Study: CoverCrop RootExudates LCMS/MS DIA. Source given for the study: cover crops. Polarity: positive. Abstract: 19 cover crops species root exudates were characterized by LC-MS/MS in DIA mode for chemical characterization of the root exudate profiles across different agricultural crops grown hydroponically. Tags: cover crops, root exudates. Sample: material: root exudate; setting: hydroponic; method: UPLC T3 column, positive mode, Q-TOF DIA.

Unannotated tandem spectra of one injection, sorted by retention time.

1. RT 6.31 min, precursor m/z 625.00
* 149.0237 | 16
* 207.0657 | 17
* 261.1102 | 18
* 265.1079 | 17
* 353.2288 | 20
* 361.2851 | 25
* 388.2954 | 22
* 401.2145 | 17
* 432.3106 | 100
* 433.3137 | 28
* 461.1424 | 15
* 477.3031 | 20
* 521.3288 | 17
* 571.1792 | 17

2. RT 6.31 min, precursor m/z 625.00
* 149.0237 | 15
* 207.0658 | 13
* 261.1103 | 14
* 265.1075 | 14
* 353.2284 | 22
* 361.2846 | 27
* 388.2956 | 19
* 401.2143 | 14
* 418.3307 | 18
* 432.3105 | 100
* 433.3133 | 25
* 477.3023 | 17
* 521.3273 | 18
* 571.1778 | 14

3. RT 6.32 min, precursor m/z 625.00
* 207.0660 | 17
* 265.1080 | 20
* 319.1997 | 17
* 353.2297 | 39
* 361.2851 | 34
* 369.1954 | 17
* 388.2962 | 17
* 418.3310 | 33
* 432.3112 | 100
* 433.3140 | 28
* 461.1421 | 16
* 477.3036 | 22
* 521.3292 | 24
* 571.1790 | 17

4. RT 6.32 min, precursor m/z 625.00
* 149.0239 | 26
* 207.0659 | 25
* 265.1072 | 28
* 319.1997 | 32
* 353.2294 | 94
* 361.2851 | 37
* 369.1944 | 41
* 416.3156 | 56
* 418.3304 | 48
* 432.3110 | 100
* 433.3139 | 25
* 477.3033 | 35
* 521.3296 | 43
* 571.1780 | 27

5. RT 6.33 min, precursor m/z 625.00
* 149.0239 | 25
* 207.0661 | 21
* 265.1075 | 23
* 284.0679 | 23
* 319.1994 | 24
* 353.2295 | 100
* 369.1943 | 40
* 375.2129 | 24
* 416.3158 | 76
* 417.3187 | 21
* 418.3297 | 30
* 432.3105 | 41
* 477.3030 | 27
* 521.3292 | 38

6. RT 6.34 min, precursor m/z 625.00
* 149.0236 | 43
* 207.0655 | 28
* 265.1074 | 24
* 284.0683 | 29
* 299.0920 | 23
* 345.2047 | 21
* 353.2292 | 100
* 369.1944 | 41
* 380.1835 | 30
* 416.3158 | 97
* 417.3193 | 26
* 477.3027 | 26
* 493.1683 | 25
* 521.3290 | 43

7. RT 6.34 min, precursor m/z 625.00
* 121.0288 | 34
* 149.0237 | 100
* 207.0657 | 43
* 265.1072 | 25
* 274.1782 | 28
* 284.0682 | 21
* 353.2296 | 66
* 369.1949 | 25
* 380.1831 | 29
* 395.0737 | 37
* 416.3155 | 76
* 477.3028 | 22
* 493.1680 | 33
* 521.3287 | 39

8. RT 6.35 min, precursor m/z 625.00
* 121.0286 | 34
* 149.0236 | 100
* 207.0656 | 36
* 265.1072 | 13
* 274.1783 | 15
* 353.2295 | 16
* 380.1832 | 12
* 395.0738 | 75
* 396.0776 | 14
* 411.0393 | 9
* 416.3163 | 25
* 417.0557 | 13
* 493.1682 | 19
* 521.3297 | 18

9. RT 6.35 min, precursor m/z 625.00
* 121.0287 | 34
* 149.0235 | 93
* 150.0272 | 8
* 204.9809 | 6
* 207.0656 | 33
* 265.1073 | 8
* 274.1783 | 8
* 395.0736 | 100
* 396.0769 | 19
* 411.0394 | 8
* 416.3155 | 9
* 417.0556 | 8
* 493.1679 | 12
* 521.3287 | 10

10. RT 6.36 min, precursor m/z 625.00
* 121.0287 | 29
* 149.0236 | 79
* 150.0270 | 7
* 204.9812 | 4
* 207.0655 | 28
* 229.0482 | 5
* 265.1073 | 5
* 355.0813 | 5
* 395.0736 | 100
* 396.0770 | 19
* 411.0390 | 6
* 417.0559 | 6
* 493.1685 | 8
* 521.3293 | 7

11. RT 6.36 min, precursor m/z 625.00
* 121.0287 | 29
* 149.0237 | 78
* 150.0273 | 7
* 207.0656 | 26
* 229.0480 | 4
* 265.1072 | 5
* 355.0813 | 5
* 395.0739 | 100
* 395.2744 | 4
* 396.0773 | 19
* 411.0392 | 6
* 417.0563 | 6
* 493.1684 | 7
* 521.3288 | 6

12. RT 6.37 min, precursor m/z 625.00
* 121.0289 | 33
* 149.0237 | 91
* 150.0272 | 7
* 204.9811 | 6
* 207.0657 | 28
* 265.1075 | 5
* 353.2292 | 10
* 355.0821 | 5
* 395.0738 | 100
* 396.0772 | 19
* 411.0394 | 7
* 417.0556 | 8
* 493.1689 | 8
* 521.3298 | 10

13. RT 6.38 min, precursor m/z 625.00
* 112.1125 | 9
* 121.0289 | 36
* 149.0237 | 100
* 151.0331 | 9
* 207.0658 | 32
* 331.1985 | 10
* 353.2292 | 23
* 395.0737 | 87
* 396.0775 | 16
* 411.0396 | 8
* 417.0556 | 11
* 455.3517 | 8
* 493.1684 | 9
* 521.3293 | 16

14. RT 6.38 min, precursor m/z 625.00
* 112.1121 | 16
* 121.0289 | 32
* 149.0238 | 100
* 207.0657 | 32
* 222.1295 | 16
* 230.1185 | 14
* 331.1985 | 23
* 347.2286 | 15
* 353.2292 | 33
* 395.0734 | 52
* 432.3104 | 20
* 455.3518 | 15
* 493.1680 | 15
* 521.3287 | 30

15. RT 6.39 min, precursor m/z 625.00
* 112.1124 | 34
* 121.0294 | 30
* 148.0395 | 39
* 149.0241 | 100
* 207.0657 | 37
* 230.1181 | 51
* 304.1998 | 31
* 331.1989 | 46
* 347.2300 | 41
* 353.2300 | 36
* 432.3107 | 37
* 455.2254 | 58
* 493.1683 | 37
* 521.3298 | 54

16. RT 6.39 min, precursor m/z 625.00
* 112.1126 | 32
* 148.0396 | 67
* 149.0241 | 63
* 207.0656 | 32
* 230.1181 | 79
* 265.1076 | 33
* 304.1993 | 40
* 316.1911 | 63
* 331.1984 | 33
* 347.2297 | 45
* 455.2251 | 100
* 493.1687 | 67
* 521.3290 | 54
* 565.3552 | 32

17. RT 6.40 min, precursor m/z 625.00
* 112.1124 | 27
* 148.0399 | 60
* 149.0242 | 46
* 207.0660 | 27
* 230.1180 | 73
* 265.1075 | 39
* 304.1999 | 42
* 316.1913 | 98
* 347.2293 | 30
* 349.2078 | 28
* 455.2255 | 100
* 493.1686 | 82
* 521.3301 | 46
* 565.3557 | 32

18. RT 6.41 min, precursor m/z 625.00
* 148.0399 | 39
* 149.0236 | 33
* 207.0661 | 26
* 230.1178 | 50
* 265.1077 | 38
* 304.2005 | 41
* 316.1915 | 100
* 317.1940 | 22
* 349.2075 | 27
* 353.2293 | 20
* 455.2259 | 67
* 493.1683 | 87
* 521.3287 | 34
* 565.3558 | 29

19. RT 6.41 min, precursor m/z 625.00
* 148.0398 | 28
* 149.0235 | 32
* 207.0658 | 27
* 230.1180 | 34
* 265.1072 | 43
* 304.1998 | 50
* 316.1910 | 100
* 349.2074 | 28
* 353.2293 | 25
* 455.2248 | 42
* 493.1679 | 100
* 494.1715 | 23
* 521.3293 | 36
* 565.3558 | 34

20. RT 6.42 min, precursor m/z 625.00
* 112.1128 | 17
* 149.0237 | 27
* 207.0660 | 27
* 230.1181 | 18
* 265.1078 | 43
* 304.2002 | 58
* 316.1908 | 72
* 349.2073 | 23
* 353.2288 | 22
* 455.2266 | 21
* 493.1684 | 100
* 494.1721 | 21
* 521.3292 | 36
* 565.3563 | 36

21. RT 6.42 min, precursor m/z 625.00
* 84.9599 | 18
* 112.1124 | 19
* 149.0237 | 31
* 207.0660 | 30
* 265.1076 | 50
* 304.1999 | 77
* 316.1912 | 49
* 349.2052 | 19
* 353.2287 | 20
* 493.1680 | 100
* 494.1722 | 21
* 497.1426 | 22
* 521.3291 | 42
* 565.3553 | 45

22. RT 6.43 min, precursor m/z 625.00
* 84.9601 | 23
* 112.1123 | 23
* 149.0239 | 33
* 201.0475 | 21
* 207.0658 | 34
* 265.1075 | 50
* 279.0934 | 23
* 304.1999 | 95
* 316.1918 | 31
* 449.1689 | 39
* 493.1685 | 100
* 497.1418 | 31
* 521.3290 | 50
* 565.3552 | 64

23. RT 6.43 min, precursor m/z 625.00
* 84.9597 | 19
* 112.1124 | 18
* 149.0239 | 29
* 207.0658 | 28
* 234.1133 | 28
* 265.1076 | 36
* 304.1999 | 84
* 449.1682 | 100
* 450.1725 | 25
* 493.1686 | 56
* 497.1424 | 22
* 521.3288 | 41
* 565.3558 | 59
* 601.3174 | 24

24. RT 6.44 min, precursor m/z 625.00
* 84.9601 | 9
* 149.0236 | 12
* 207.0656 | 13
* 234.1133 | 26
* 265.1086 | 12
* 304.2000 | 34
* 384.2898 | 11
* 449.1685 | 100
* 450.1718 | 24
* 493.1687 | 17
* 497.1423 | 8
* 521.3288 | 18
* 565.3557 | 27
* 601.3191 | 11

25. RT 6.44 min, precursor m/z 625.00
* 112.1132 | 6
* 149.0236 | 8
* 207.0661 | 8
* 234.1133 | 28
* 265.1083 | 6
* 304.2003 | 20
* 384.2900 | 7
* 449.1685 | 100
* 450.1718 | 24
* 465.1411 | 7
* 493.1677 | 7
* 521.3283 | 11
* 565.3557 | 16
* 601.3216 | 6

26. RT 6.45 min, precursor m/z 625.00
* 149.0236 | 7
* 173.0963 | 5
* 182.1172 | 6
* 207.0658 | 6
* 234.1128 | 29
* 303.2047 | 7
* 304.2003 | 13
* 427.1871 | 5
* 449.1683 | 100
* 450.1715 | 24
* 465.1417 | 7
* 493.1685 | 6
* 521.3287 | 7
* 565.3550 | 11

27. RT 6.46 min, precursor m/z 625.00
* 100.0395 | 9
* 149.0241 | 8
* 182.1180 | 16
* 207.0666 | 6
* 234.1130 | 30
* 303.2047 | 17
* 304.2016 | 12
* 427.1869 | 5
* 449.1684 | 100
* 450.1719 | 25
* 465.1413 | 7
* 493.1684 | 7
* 521.3293 | 6
* 565.3557 | 11

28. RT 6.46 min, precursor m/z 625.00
* 100.0398 | 19
* 148.0394 | 7
* 149.0240 | 9
* 182.1179 | 33
* 205.0975 | 6
* 230.1178 | 7
* 234.1129 | 31
* 303.2047 | 36
* 304.2030 | 16
* 449.1683 | 100
* 450.1721 | 24
* 465.1413 | 7
* 493.1683 | 9
* 565.3561 | 12

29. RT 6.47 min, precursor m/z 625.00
* 100.0399 | 38
* 148.0397 | 12
* 149.0242 | 13
* 182.1181 | 67
* 205.0978 | 10
* 230.1181 | 11
* 234.1135 | 30
* 303.2046 | 68
* 304.2041 | 24
* 449.1687 | 100
* 450.1725 | 23
* 493.1689 | 14
* 565.3561 | 18
* 571.1794 | 17

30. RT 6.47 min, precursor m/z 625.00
* 100.0397 | 51
* 148.0395 | 16
* 149.0239 | 18
* 164.0711 | 15
* 182.1180 | 94
* 230.1178 | 16
* 234.1140 | 24
* 303.2048 | 100
* 304.2048 | 30
* 449.1690 | 79
* 450.1743 | 19
* 493.1687 | 18
* 565.3560 | 25
* 571.1794 | 41

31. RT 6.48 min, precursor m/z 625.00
* 100.0399 | 50
* 149.0237 | 21
* 164.0707 | 21
* 182.1182 | 94
* 207.0662 | 17
* 230.1187 | 14
* 303.2048 | 100
* 304.2049 | 31
* 329.1369 | 30
* 449.1688 | 43
* 493.1688 | 16
* 565.3563 | 31
* 571.1796 | 61
* 609.3818 | 15

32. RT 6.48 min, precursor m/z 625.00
* 100.0397 | 47
* 149.0238 | 36
* 164.0703 | 26
* 182.1179 | 91
* 207.0659 | 30
* 303.2044 | 96
* 304.2038 | 29
* 329.1367 | 100
* 449.1688 | 24
* 455.2248 | 55
* 565.3552 | 46
* 569.1259 | 27
* 571.1790 | 86
* 609.3824 | 28

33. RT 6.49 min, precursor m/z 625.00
* 149.0238 | 30
* 182.1182 | 31
* 207.0660 | 26
* 265.1074 | 20
* 289.1890 | 23
* 303.2046 | 33
* 329.1363 | 100
* 455.2253 | 79
* 456.2307 | 19
* 461.1422 | 19
* 565.3568 | 29
* 569.1273 | 20
* 571.1788 | 40
* 609.3820 | 20

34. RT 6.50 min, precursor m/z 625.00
* 91.0546 | 13
* 128.0622 | 11
* 149.0236 | 27
* 207.0658 | 24
* 265.1074 | 20
* 289.1891 | 44
* 329.1364 | 100
* 330.1400 | 16
* 455.2252 | 82
* 456.2290 | 19
* 461.1416 | 25
* 565.3552 | 19
* 571.1790 | 14
* 609.3820 | 16

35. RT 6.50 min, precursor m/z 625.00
* 149.0237 | 31
* 207.0657 | 24
* 265.1079 | 26
* 289.1892 | 79
* 290.1924 | 14
* 329.1364 | 100
* 330.1398 | 17
* 360.3007 | 13
* 439.1005 | 13
* 455.2251 | 72
* 456.2283 | 15
* 461.1420 | 34
* 565.3553 | 17
* 609.3816 | 16

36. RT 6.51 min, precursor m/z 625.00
* 149.0235 | 30
* 207.0658 | 22
* 265.1077 | 25
* 289.1891 | 100
* 290.1924 | 16
* 313.1052 | 12
* 329.1365 | 81
* 330.1397 | 14
* 439.1001 | 13
* 455.2254 | 43
* 461.1420 | 35
* 541.1682 | 13
* 565.3563 | 13
* 609.3812 | 14

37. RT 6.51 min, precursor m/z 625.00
* 149.0235 | 25
* 207.0655 | 18
* 265.1076 | 22
* 289.1891 | 100
* 290.1927 | 17
* 313.1054 | 14
* 329.1363 | 64
* 330.1400 | 11
* 439.0998 | 10
* 455.2256 | 18
* 461.1417 | 29
* 541.1682 | 21
* 565.3550 | 10
* 609.3813 | 13

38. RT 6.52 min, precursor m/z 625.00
* 91.0547 | 10
* 105.0338 | 10
* 149.0238 | 23
* 207.0658 | 18
* 265.1076 | 22
* 289.1888 | 100
* 290.1926 | 17
* 313.1051 | 17
* 329.1363 | 61
* 330.1399 | 11
* 461.1418 | 27
* 541.1680 | 34
* 565.3556 | 9
* 609.3812 | 13

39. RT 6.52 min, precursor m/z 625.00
* 105.0336 | 12
* 149.0235 | 29
* 207.0659 | 25
* 265.1073 | 32
* 289.1891 | 100
* 290.1922 | 17
* 313.1053 | 23
* 329.1361 | 61
* 373.2172 | 12
* 453.3358 | 18
* 461.1418 | 36
* 541.1678 | 55
* 542.1718 | 14
* 609.3809 | 18

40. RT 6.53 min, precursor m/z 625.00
* 149.0236 | 54
* 207.0658 | 51
* 229.0475 | 21
* 265.1075 | 60
* 289.1890 | 100
* 313.1055 | 35
* 329.1364 | 67
* 373.2187 | 23
* 453.1164 | 21
* 453.3361 | 50
* 461.1419 | 74
* 541.1680 | 97
* 542.1713 | 26
* 609.3814 | 27

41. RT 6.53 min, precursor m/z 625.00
* 149.0235 | 60
* 207.0656 | 63
* 229.0477 | 30
* 265.1074 | 69
* 289.1886 | 50
* 313.1050 | 23
* 329.1359 | 34
* 373.2191 | 26
* 453.1160 | 31
* 453.3364 | 55
* 461.1417 | 100
* 541.1679 | 85
* 571.1779 | 24
* 609.3809 | 24

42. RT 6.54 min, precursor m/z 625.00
* 149.0236 | 47
* 207.0655 | 50
* 229.0476 | 25
* 265.1078 | 60
* 289.1887 | 16
* 373.2193 | 22
* 453.1155 | 29
* 453.3357 | 32
* 461.1416 | 100
* 462.1452 | 21
* 471.3470 | 13
* 541.1683 | 46
* 571.1792 | 14
* 609.3816 | 18

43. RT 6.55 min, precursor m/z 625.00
* 149.0237 | 36
* 177.1031 | 8
* 207.0656 | 44
* 229.0477 | 19
* 265.1078 | 54
* 266.1117 | 8
* 319.1999 | 8
* 373.2192 | 21
* 453.1158 | 22
* 453.3359 | 17
* 461.1418 | 100
* 462.1457 | 21
* 541.1682 | 28
* 609.3810 | 13

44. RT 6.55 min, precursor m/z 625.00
* 149.0236 | 31
* 177.1032 | 8
* 207.0656 | 38
* 229.0478 | 13
* 265.1075 | 50
* 317.2197 | 16
* 319.1998 | 8
* 373.2191 | 25
* 453.1154 | 15
* 453.3363 | 8
* 461.1416 | 100
* 462.1452 | 21
* 541.1682 | 23
* 609.3813 | 12

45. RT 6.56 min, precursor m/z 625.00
* 114.0553 | 14
* 149.0236 | 28
* 196.1335 | 17
* 207.0657 | 37
* 229.0475 | 10
* 265.1074 | 52
* 317.2200 | 37
* 319.2003 | 8
* 373.2192 | 34
* 453.1156 | 10
* 461.1421 | 100
* 462.1455 | 22
* 541.1681 | 27
* 609.3824 | 13

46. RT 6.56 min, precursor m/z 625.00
* 114.0553 | 24
* 149.0237 | 28
* 196.1337 | 29
* 207.0656 | 38
* 229.0479 | 10
* 265.1077 | 53
* 317.2202 | 64
* 318.2236 | 12
* 319.2015 | 10
* 373.2195 | 46
* 461.1421 | 100
* 462.1459 | 21
* 541.1683 | 37
* 609.3826 | 14

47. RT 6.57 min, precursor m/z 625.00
* 114.0551 | 32
* 149.0238 | 33
* 196.1333 | 37
* 207.0653 | 40
* 265.1071 | 54
* 317.2200 | 79
* 318.2233 | 15
* 319.2002 | 11
* 373.2190 | 60
* 461.1414 | 100
* 462.1451 | 21
* 541.1679 | 41
* 569.1267 | 15
* 609.3813 | 14

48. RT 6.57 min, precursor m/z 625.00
* 114.0552 | 27
* 149.0237 | 33
* 196.1334 | 33
* 207.0656 | 44
* 229.0475 | 12
* 265.1071 | 52
* 317.2200 | 66
* 373.2192 | 66
* 416.3155 | 39
* 461.1413 | 100
* 462.1454 | 21
* 541.1680 | 33
* 569.1266 | 17
* 609.3818 | 14

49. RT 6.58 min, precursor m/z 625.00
* 114.0553 | 15
* 149.0236 | 31
* 196.1338 | 18
* 207.0657 | 41
* 265.1076 | 54
* 317.2203 | 37
* 373.2197 | 65
* 416.3162 | 85
* 417.3188 | 23
* 453.1160 | 12
* 461.1420 | 100
* 462.1457 | 20
* 541.1682 | 20
* 569.1277 | 14

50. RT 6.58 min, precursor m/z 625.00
* 149.0235 | 24
* 207.0657 | 31
* 229.0478 | 8
* 265.1077 | 46
* 317.2202 | 13
* 373.2197 | 51
* 374.2231 | 8
* 416.3162 | 100
* 417.3193 | 27
* 453.1160 | 10
* 461.1422 | 86
* 462.1457 | 19
* 541.1688 | 9
* 609.3812 | 7

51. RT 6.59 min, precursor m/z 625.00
* 149.0235 | 20
* 189.0553 | 6
* 207.0658 | 28
* 229.0476 | 6
* 259.1449 | 6
* 265.1074 | 45
* 266.1110 | 7
* 373.2196 | 48
* 374.2234 | 9
* 416.3160 | 100
* 417.3194 | 27
* 453.1163 | 8
* 461.1418 | 87
* 462.1453 | 18

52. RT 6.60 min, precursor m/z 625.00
* 149.0237 | 21
* 189.0559 | 6
* 207.0656 | 30
* 259.1451 | 7
* 265.1076 | 52
* 266.1112 | 7
* 282.2245 | 7
* 373.2195 | 55
* 374.2232 | 10
* 416.3161 | 93
* 417.3194 | 25
* 453.1165 | 8
* 461.1420 | 100
* 462.1457 | 21

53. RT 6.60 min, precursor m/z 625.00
* 149.0239 | 22
* 189.0557 | 7
* 207.0659 | 30
* 265.1078 | 53
* 266.1111 | 8
* 331.1988 | 7
* 373.2199 | 60
* 374.2237 | 10
* 416.3165 | 64
* 417.3194 | 17
* 453.1164 | 7
* 461.1422 | 100
* 462.1458 | 20
* 541.1691 | 8

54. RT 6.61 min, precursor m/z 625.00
* 149.0236 | 24
* 207.0656 | 33
* 265.1073 | 54
* 266.1110 | 8
* 303.2044 | 8
* 373.2196 | 67
* 374.2229 | 13
* 416.3161 | 39
* 417.3193 | 11
* 447.2915 | 8
* 453.1154 | 8
* 461.1420 | 100
* 462.1453 | 21
* 541.1675 | 10

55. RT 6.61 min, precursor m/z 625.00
* 112.1120 | 10
* 149.0236 | 28
* 207.0655 | 35
* 265.1074 | 54
* 303.2046 | 15
* 373.2192 | 82
* 374.2235 | 15
* 416.3155 | 22
* 447.2923 | 11
* 453.1161 | 9
* 461.1415 | 100
* 462.1445 | 20
* 541.1683 | 12
* 609.3805 | 9

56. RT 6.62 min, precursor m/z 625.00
* 112.1120 | 14
* 149.0233 | 31
* 207.0654 | 37
* 229.0476 | 12
* 265.1071 | 52
* 288.1936 | 13
* 303.2036 | 24
* 373.2190 | 97
* 374.2229 | 18
* 416.3151 | 12
* 447.2918 | 17
* 461.1417 | 100
* 462.1450 | 20
* 541.1683 | 14

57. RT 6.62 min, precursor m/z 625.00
* 112.1124 | 16
* 121.1012 | 15
* 149.0235 | 32
* 207.0655 | 39
* 229.0469 | 13
* 265.1075 | 50
* 288.1938 | 27
* 303.2040 | 29
* 373.2191 | 100
* 374.2224 | 20
* 447.2911 | 23
* 461.1418 | 94
* 462.1457 | 19
* 541.1672 | 13

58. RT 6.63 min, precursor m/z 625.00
* 84.9599 | 14
* 112.1121 | 19
* 121.1012 | 18
* 149.0236 | 35
* 207.0652 | 39
* 265.1074 | 54
* 288.1935 | 38
* 303.2041 | 34
* 373.2189 | 100
* 374.2212 | 18
* 447.2924 | 36
* 461.1418 | 99
* 462.1455 | 21
* 609.3816 | 14

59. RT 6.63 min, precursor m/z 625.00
* 112.1124 | 14
* 121.1012 | 16
* 149.0234 | 34
* 159.0803 | 21
* 207.0658 | 38
* 265.1075 | 54
* 288.1936 | 34
* 303.1665 | 21
* 303.2045 | 20
* 313.1805 | 16
* 373.2184 | 74
* 447.2917 | 37
* 461.1416 | 100
* 462.1451 | 21

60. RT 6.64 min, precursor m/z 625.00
* 105.0340 | 10
* 149.0233 | 21
* 159.0805 | 22
* 207.0656 | 26
* 265.1074 | 40
* 288.1941 | 16
* 303.1687 | 100
* 304.1725 | 17
* 313.1803 | 19
* 329.1364 | 12
* 373.2186 | 38
* 447.2923 | 29
* 461.1419 | 82
* 462.1454 | 17
